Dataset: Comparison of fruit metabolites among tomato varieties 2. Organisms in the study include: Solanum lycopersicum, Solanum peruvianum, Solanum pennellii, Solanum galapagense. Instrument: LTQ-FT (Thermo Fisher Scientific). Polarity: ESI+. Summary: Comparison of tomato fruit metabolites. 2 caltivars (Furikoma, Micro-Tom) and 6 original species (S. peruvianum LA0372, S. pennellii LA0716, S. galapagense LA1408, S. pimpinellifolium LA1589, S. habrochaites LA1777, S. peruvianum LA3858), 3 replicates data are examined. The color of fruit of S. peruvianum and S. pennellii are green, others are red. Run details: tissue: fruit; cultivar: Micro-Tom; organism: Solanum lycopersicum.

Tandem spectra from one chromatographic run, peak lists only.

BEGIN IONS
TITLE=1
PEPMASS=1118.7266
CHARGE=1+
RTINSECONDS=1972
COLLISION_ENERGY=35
337.2849 18
776.0007 9
782.4650 20
816.0917 22
903.1869 9
920.4115 8
934.2999 9
936.1647 11
956.2621 100
1074.7567 16
END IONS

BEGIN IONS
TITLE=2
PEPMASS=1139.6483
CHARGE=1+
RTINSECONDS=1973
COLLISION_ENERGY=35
1010.5326 4
1053.5809 3
1081.4762 100
1082.5945 5
1111.6196 2
1121.5649 39
END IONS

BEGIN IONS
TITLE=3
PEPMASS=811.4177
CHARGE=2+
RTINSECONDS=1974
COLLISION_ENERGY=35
666.2454 10
679.8461 8
680.5289 41
722.8121 11
736.9329 100
788.5523 16
794.0357 7
1164.5612 6
1165.5244 12
1222.6018 7
END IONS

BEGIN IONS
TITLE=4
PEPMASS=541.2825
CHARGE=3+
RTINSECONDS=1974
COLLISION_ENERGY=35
491.3508 14
497.7652 4
509.6876 9
525.6599 9
680.0182 6
736.4858 100
737.4118 3
END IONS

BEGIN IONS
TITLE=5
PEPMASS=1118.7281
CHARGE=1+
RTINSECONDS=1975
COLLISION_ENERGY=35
412.1818 36
420.3078 80
619.7285 94
794.2389 76
902.4852 22
920.6868 59
956.4205 100
974.6843 73
1099.9912 80
1100.6743 29
END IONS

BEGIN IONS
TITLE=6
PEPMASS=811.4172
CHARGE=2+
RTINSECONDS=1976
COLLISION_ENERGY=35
666.2014 9
680.2318 47
680.9861 17
722.7849 11
736.7728 100
737.4675 30
788.4921 22
793.6793 10
1066.3958 9
1165.4927 19
END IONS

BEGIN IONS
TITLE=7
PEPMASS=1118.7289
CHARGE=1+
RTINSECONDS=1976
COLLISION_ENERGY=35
794.3880 92
828.2209 21
849.1544 20
858.2067 26
938.4116 35
956.4584 28
964.4087 33
1100.1376 100
1100.8602 18
END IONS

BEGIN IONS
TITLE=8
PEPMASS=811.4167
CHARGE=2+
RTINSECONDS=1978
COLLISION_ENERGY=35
666.2266 10
680.2525 50
680.9107 12
722.7869 13
736.7624 100
737.4999 31
788.5096 25
794.0103 8
1164.4922 8
1165.4966 19
END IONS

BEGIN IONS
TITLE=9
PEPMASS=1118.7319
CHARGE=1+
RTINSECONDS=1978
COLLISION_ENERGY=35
415.4738 35
705.6354 56
758.4041 17
775.2309 23
776.8625 11
794.3539 100
832.3447 57
945.5977 23
956.6447 26
1032.5768 65
END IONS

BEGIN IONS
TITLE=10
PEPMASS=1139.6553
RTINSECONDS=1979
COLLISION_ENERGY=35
1010.4669 3
1053.4835 4
1081.5560 100
1082.5078 3
1111.5587 3
1121.6077 38
END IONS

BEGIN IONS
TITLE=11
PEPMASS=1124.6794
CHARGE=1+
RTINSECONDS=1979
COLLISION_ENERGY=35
994.9102 3
995.6534 6
1038.7222 2
1065.6531 10
1066.5703 100
1067.7268 4
1096.5332 3
1106.5747 25
END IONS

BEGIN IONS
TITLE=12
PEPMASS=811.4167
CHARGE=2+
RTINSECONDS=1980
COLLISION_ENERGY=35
666.2619 15
680.2189 47
680.9286 19
722.8643 14
736.7620 100
737.5646 32
788.3254 20
793.6391 9
1165.5212 20
1222.5239 9
END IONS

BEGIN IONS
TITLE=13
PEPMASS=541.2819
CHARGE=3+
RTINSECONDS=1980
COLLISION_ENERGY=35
456.2687 2
491.3406 13
497.9231 6
509.7162 9
525.5543 9
679.8268 2
680.4510 2
736.5203 100
737.4304 6
END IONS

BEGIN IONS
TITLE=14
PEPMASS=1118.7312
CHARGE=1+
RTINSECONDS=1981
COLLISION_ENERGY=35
485.3967 16
688.4890 100
731.2212 59
737.6962 94
779.4506 33
861.7623 16
892.4633 68
956.1268 67
1064.8628 77
1100.6377 71
END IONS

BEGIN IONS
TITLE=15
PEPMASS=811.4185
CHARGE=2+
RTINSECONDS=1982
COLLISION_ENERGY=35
666.2604 13
680.2307 37
681.0204 12
722.8226 9
736.8239 100
737.5501 25
788.3383 17
789.0675 8
1165.5464 15
1222.5652 10
END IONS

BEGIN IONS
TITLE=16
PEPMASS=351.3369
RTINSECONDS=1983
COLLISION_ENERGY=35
334.3605 100
END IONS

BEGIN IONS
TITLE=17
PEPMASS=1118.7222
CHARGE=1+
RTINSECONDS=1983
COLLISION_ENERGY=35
499.0303 58
666.2000 100
953.4591 44
955.8052 68
956.8787 37
1053.1777 44
1060.5293 42
1082.5508 32
1100.3792 11
END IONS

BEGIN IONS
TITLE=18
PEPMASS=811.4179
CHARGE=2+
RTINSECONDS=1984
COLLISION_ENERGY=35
666.2299 9
680.1755 36
680.9388 12
722.8240 8
736.8837 100
788.6036 15
793.6402 7
1164.6213 6
1165.5792 14
1222.5088 6
END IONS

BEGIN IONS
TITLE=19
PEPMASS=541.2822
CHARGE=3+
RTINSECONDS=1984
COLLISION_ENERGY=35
491.4160 14
497.6844 3
509.6577 9
525.7160 6
582.6559 3
679.8834 3
736.5582 100
737.4091 3
END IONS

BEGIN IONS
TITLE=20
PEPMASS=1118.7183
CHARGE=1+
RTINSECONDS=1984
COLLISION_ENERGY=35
387.0066 23
485.4514 62
575.0322 37
794.2765 65
795.5555 33
817.1720 26
821.8245 37
874.1986 100
956.2998 30
1099.9541 44
END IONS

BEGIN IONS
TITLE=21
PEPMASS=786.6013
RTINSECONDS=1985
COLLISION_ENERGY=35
504.4327 31
554.7243 40
571.4937 21
601.3419 73
606.3449 25
684.5297 24
714.1215 40
731.8278 32
768.2398 100
768.9870 32
END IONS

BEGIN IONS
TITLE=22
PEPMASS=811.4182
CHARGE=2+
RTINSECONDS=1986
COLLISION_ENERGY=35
666.3619 13
680.3960 49
723.2531 10
736.9012 100
788.4873 19
793.6148 11
1066.4766 7
1164.5425 7
1165.4709 18
1222.5448 6
END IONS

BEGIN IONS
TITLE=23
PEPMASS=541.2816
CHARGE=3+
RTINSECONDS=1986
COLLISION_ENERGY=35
482.0233 3
491.3724 10
497.8329 4
509.7204 12
525.6729 7
582.6668 3
680.0043 4
736.5488 100
737.4932 3
END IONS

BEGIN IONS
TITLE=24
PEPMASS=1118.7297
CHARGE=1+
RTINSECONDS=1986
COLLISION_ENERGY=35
576.0999 54
648.3347 34
776.3334 27
794.2552 63
799.9801 100
956.2070 23
1044.6823 60
1059.4292 37
1064.1836 63
1067.9569 91
END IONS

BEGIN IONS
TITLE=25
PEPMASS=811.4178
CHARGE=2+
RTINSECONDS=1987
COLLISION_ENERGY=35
666.5114 16
679.8229 10
680.4590 59
723.0013 19
736.7672 100
737.5041 35
788.4883 29
793.4280 9
1165.5017 22
1222.5332 9
END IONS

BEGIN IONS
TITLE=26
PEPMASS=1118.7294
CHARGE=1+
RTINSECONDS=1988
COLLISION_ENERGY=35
896.3689 52
956.6669 100
989.4639 35
1008.5321 12
1082.5040 41
1086.2827 47
1100.3826 32
END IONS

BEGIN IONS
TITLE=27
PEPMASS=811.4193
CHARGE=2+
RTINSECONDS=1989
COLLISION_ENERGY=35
666.2167 11
680.1985 42
680.9774 12
722.8202 11
736.9236 100
788.5025 17
793.5178 9
1164.5205 7
1165.4937 14
1222.4736 8
END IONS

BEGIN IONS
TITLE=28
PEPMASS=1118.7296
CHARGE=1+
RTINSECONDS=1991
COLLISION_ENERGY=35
746.5037 100
794.3338 71
844.3794 55
956.1045 23
1018.2872 40
END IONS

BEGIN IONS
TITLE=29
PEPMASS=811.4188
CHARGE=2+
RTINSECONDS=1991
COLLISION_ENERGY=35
666.5390 9
680.3627 47
723.0427 12
736.9484 100
788.3713 14
789.1251 7
793.6174 11
1164.4305 7
1165.4937 16
1222.6016 8
END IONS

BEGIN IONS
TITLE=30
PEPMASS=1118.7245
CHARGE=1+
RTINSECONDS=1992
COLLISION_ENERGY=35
407.3851 34
561.5133 8
771.5471 100
795.5000 16
907.3838 31
956.4875 35
963.0835 18
1027.6772 30
END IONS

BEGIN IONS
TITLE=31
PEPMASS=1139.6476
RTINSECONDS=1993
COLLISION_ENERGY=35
1010.4257 4
1053.5977 2
1081.4943 100
1082.5723 3
1111.5764 2
1121.5300 37
END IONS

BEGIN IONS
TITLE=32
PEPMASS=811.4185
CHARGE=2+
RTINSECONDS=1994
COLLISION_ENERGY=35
666.1722 10
680.1943 50
680.9396 20
722.7654 11
736.3483 13
736.9771 100
788.5198 25
793.6318 13
1164.7667 9
1165.6487 16
END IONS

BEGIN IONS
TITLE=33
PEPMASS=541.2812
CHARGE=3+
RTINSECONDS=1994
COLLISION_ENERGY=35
491.3849 13
497.9301 4
509.6773 9
525.6613 6
680.0561 5
736.5129 100
END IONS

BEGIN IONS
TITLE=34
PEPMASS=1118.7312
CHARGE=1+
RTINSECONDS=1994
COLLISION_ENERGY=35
565.9321 12
665.2086 22
794.6829 20
919.3616 46
956.5017 100
1098.3895 21
END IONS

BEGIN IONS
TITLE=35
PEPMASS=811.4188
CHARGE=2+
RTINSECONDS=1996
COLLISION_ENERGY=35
666.1779 11
680.2429 39
680.9954 12
722.7821 9
736.9130 100
788.5214 19
794.0459 7
1066.5072 7
1164.5321 9
1165.4900 15
END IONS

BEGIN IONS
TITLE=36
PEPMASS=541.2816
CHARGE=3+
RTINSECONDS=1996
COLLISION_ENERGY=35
491.3099 14
497.7369 4
509.6802 8
525.7421 6
680.0939 5
736.5046 100
737.4150 4
END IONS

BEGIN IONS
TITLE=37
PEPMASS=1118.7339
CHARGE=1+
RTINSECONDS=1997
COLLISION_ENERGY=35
438.3300 50
666.2413 100
916.6088 17
938.3335 45
956.4453 37
1100.5811 76
END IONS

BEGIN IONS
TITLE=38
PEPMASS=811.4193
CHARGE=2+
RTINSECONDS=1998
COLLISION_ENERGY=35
666.1198 13
680.2346 51
680.9982 15
722.8262 13
736.7629 100
737.4788 33
788.3668 18
793.5638 8
1165.5088 20
1222.5884 9
END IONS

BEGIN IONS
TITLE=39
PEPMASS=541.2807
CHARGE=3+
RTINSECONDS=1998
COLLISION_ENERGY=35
491.3528 21
497.9554 7
509.6523 11
525.6619 10
582.6575 4
626.4150 3
679.8314 6
680.4876 3
736.2630 100
736.9025 63
END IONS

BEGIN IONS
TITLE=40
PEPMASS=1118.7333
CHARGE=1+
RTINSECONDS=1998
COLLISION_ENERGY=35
599.4420 53
720.1649 53
955.7438 43
956.4414 41
1100.2899 100
END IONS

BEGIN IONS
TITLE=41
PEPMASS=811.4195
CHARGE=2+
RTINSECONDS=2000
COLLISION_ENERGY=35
666.2461 14
680.2582 52
680.9510 17
722.8027 16
736.7615 100
737.5571 42
788.2820 10
793.6990 11
1164.5956 12
1165.5505 17
END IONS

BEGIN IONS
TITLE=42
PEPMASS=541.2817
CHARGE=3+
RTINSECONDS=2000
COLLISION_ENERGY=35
491.3688 11
497.8377 5
509.6144 8
525.6835 5
680.0729 5
736.5499 100
737.5557 3
END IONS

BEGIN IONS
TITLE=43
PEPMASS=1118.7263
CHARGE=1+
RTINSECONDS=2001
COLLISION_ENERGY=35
486.5554 34
747.6697 34
989.4836 23
1001.5618 100
1100.5490 41
END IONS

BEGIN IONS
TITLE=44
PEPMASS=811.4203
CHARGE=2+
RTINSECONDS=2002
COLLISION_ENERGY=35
666.2454 13
679.9080 12
680.5893 50
722.7673 11
736.3201 15
737.0281 100
788.4810 21
793.9688 9
1164.6018 8
1165.5156 15
END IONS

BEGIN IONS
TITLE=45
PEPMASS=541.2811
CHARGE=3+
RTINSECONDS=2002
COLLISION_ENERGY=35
456.3057 3
482.1385 3
491.3422 24
497.8583 9
509.6266 16
525.7308 9
582.9385 5
680.0694 9
736.2501 100
736.9036 77
END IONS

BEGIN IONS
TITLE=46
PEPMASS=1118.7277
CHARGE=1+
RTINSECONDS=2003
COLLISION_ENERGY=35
783.3314 24
794.3723 20
795.2292 40
837.6169 100
909.3615 40
956.3754 15
987.5884 33
1100.0538 10
1100.7971 37
END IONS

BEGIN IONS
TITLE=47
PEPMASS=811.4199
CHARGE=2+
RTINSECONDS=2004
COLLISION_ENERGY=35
666.1766 17
680.3999 66
722.8851 17
736.7820 100
737.4136 31
788.4702 22
793.5530 13
1066.5596 11
1164.6740 11
1165.4954 16
END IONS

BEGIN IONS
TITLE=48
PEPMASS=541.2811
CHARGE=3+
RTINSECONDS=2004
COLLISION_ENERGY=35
491.3216 11
497.8332 4
509.7352 10
525.3509 3
526.0008 2
582.9468 2
626.3391 2
680.0567 6
736.5312 100
737.4744 3
END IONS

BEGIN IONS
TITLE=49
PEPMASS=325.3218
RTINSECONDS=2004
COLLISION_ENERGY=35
308.3043 100
END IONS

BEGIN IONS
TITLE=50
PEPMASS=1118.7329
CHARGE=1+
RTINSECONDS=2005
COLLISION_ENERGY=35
324.1729 23
464.3334 45
521.4656 61
631.9615 17
872.3087 9
877.5217 41
956.5280 100
1046.8337 53
1059.5070 35
1075.7062 16
END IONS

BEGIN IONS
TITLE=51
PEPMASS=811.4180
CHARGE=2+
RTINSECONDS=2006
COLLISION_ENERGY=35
666.2720 14
680.2099 55
681.0279 20
722.7686 14
736.7709 100
737.5665 35
788.5104 28
793.5542 11
1164.6171 10
1165.5537 16
END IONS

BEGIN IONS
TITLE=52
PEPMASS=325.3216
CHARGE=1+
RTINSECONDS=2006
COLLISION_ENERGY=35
308.3052 100
END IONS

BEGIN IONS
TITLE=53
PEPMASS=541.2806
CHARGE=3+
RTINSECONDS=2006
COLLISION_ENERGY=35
491.3181 13
497.8807 4
509.7440 7
525.7172 4
582.7673 2
626.3248 2
680.0021 4
736.5402 100
737.3729 3
END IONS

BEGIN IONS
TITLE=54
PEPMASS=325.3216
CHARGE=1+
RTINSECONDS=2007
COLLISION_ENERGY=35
308.2868 100
END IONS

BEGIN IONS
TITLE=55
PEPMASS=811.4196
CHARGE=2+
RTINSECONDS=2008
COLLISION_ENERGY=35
666.2586 10
680.1955 39
680.9492 18
722.7480 8
736.3568 12
736.9948 100
788.4824 21
1164.5791 8
1165.4824 15
1222.4650 7
END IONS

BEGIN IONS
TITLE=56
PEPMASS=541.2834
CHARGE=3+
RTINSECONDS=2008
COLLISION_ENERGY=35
491.3672 13
497.6912 3
509.6932 10
525.6978 5
582.7003 2
680.0712 5
736.4955 100
737.3914 3
END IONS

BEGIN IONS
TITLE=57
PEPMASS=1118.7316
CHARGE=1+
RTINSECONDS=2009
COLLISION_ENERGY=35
709.6031 55
729.8809 72
845.1616 49
902.5653 100
956.5750 82
987.5502 36
996.8062 31
1056.4392 81
1074.4961 59
1098.6503 34
END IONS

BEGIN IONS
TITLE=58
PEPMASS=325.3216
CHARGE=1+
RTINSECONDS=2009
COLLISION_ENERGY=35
308.3134 100
END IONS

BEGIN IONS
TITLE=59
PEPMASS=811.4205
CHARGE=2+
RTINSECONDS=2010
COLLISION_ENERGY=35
666.6033 16
680.3113 67
722.9651 18
736.7319 100
737.4966 36
788.5787 20
793.6135 12
1164.4987 9
1165.4883 18
1222.6187 8
END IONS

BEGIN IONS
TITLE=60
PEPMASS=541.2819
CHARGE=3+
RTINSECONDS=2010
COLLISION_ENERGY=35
482.0840 2
491.3833 22
497.9064 7
509.6745 14
525.6893 11
582.8317 4
626.2961 2
680.0970 9
736.2819 100
736.8895 74
END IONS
